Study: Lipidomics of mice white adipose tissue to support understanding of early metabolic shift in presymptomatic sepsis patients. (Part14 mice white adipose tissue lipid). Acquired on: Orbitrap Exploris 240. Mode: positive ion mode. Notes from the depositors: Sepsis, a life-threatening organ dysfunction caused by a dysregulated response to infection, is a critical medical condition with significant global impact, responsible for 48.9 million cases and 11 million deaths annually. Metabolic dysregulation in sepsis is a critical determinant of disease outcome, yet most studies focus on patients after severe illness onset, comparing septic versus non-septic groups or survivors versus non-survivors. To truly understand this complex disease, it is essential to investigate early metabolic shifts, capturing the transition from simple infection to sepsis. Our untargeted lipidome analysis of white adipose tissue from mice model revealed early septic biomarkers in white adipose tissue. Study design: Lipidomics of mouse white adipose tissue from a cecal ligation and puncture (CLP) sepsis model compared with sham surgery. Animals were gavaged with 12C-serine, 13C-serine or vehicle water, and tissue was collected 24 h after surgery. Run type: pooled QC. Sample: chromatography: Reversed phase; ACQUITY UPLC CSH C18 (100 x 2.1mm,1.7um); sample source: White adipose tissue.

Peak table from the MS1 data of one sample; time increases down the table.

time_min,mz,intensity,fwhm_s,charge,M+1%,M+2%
9.85,918.115,2.9e6,10,1,71,34
9.85,389.397,5.5e5,15,-,-,-
9.86,941.233,1.2e6,9,1,41,-
9.88,594.244,6.4e5,8,1,51,-
9.89,1073.235,1.8e6,10,1,78,47
9.89,1072.233,1.6e6,10,-,-,-
9.90,852.250,2.0e6,20,-,-,-
9.90,1086.246,9.6e5,11,1,94,90
9.90,980.334,6.7e5,23,-,-,-
9.90,700.526,5.8e5,13,-,-,-
9.90,854.249,5.7e5,21,-,-,-
9.91,815.214,2.9e6,9,1,79,67
9.91,547.472,5.7e5,9,1,42,-
9.93,587.465,4.6e6,9,1,40,9
9.93,603.439,2.6e6,10,1,36,12
9.93,610.541,8.1e5,8,1,42,-
9.94,1100.266,2.0e6,10,1,95,90
9.95,937.306,8.3e5,13,-,-,-
10.02,1058.311,2.4e6,10,1,96,96
10.02,750.543,1.4e6,12,-,-,-
10.02,936.305,8.7e5,14,-,-,-
10.03,938.304,6.8e5,14,1,56,-
10.04,760.238,3.1e6,11,1,76,58
10.04,1030.280,2.2e6,14,1,91,83
10.05,1002.247,4.2e6,10,1,96,91
10.06,751.548,7.7e5,13,-,-,-
10.07,989.185,6.0e5,4,-,-,-
10.09,1044.291,1.4e6,16,1,72,-
10.09,748.586,1.2e6,11,1,41,-
10.09,726.542,1.2e6,12,-,-,-
10.09,929.251,8.6e5,12,1,34,-
10.09,360.363,6.2e5,51,-,-,-
10.10,824.557,3.1e6,9,1,49,19
10.10,787.507,1.4e6,11,-,-,-
10.10,970.212,8.5e5,11,1,52,-
10.10,876.570,7.3e5,8,-,-,-
10.10,809.085,6.9e5,9,-,-,-
10.10,768.555,6.9e5,10,-,-,-
10.10,945.578,5.6e5,10,-,-,-
10.10,1075.294,5.4e5,10,-,-,-
